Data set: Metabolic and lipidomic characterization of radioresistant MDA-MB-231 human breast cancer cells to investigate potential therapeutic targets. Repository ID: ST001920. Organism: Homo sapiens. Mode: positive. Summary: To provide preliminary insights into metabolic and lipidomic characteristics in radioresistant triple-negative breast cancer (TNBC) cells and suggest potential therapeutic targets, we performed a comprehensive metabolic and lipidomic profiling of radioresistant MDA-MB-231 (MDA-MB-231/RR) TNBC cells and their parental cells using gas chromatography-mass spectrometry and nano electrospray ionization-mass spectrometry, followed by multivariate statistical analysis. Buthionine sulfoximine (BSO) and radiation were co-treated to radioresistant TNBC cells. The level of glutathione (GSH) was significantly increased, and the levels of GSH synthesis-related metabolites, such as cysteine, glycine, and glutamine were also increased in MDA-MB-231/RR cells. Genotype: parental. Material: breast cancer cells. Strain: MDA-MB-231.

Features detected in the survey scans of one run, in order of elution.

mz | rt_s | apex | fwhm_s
754.5 | 42 | 1.7e4 | 3
808.6 | 43 | 2.6e4 | 7
735.5 | 43 | 2.5e4 | 5
821.9 | 43 | 2.4e4 | 3
576.9 | 43 | 2.3e4 | 9
590.3 | 43 | 2.1e4 | 2
776.9 | 43 | 1.9e4 | 4
610.0 | 43 | 3.5e4 | 7
805.1 | 43 | 3.2e4 | 10
986.4 | 43 | 2.7e4 | 4
522.6 | 43 | 2.1e4 | 13
834.5 | 43 | 2.0e4 | 5
808.4 | 43 | 2.0e4 | 2
733.2 | 43 | 1.8e4 | 3
1045.3 | 43 | 1.7e4 | 1
1058.6 | 43 | 1.7e4 | 4
827.6 | 43 | 1.7e4 | 4
626.0 | 43 | 1.9e4 | 19
776.5 | 43 | 1.8e4 | 11
1069.3 | 43 | 1.7e4 | 3
609.8 | 43 | 3.4e4 | 16
820.9 | 43 | 2.8e4 | 5
579.3 | 43 | 2.1e4 | 2
1033.8 | 43 | 2.1e4 | 5
815.3 | 43 | 2.6e4 | 8
578.6 | 43 | 3.5e4 | 21
746.6 | 43 | 3.3e4 | 3
625.1 | 43 | 2.6e4 | 9
792.7 | 43 | 2.2e4 | 4
783.6 | 43 | 2.1e4 | 3
775.1 | 43 | 2.0e4 | 7
641.6 | 43 | 1.9e4 | 5
606.3 | 43 | 1.8e4 | 4
813.4 | 43 | 1.7e4 | 1
763.1 | 43 | 2.4e4 | 1
627.2 | 43 | 2.7e4 | 3
806.6 | 43 | 2.6e4 | 2
617.0 | 43 | 2.1e4 | 3
776.5 | 43 | 1.9e4 | 8
1032.2 | 43 | 1.9e4 | 2
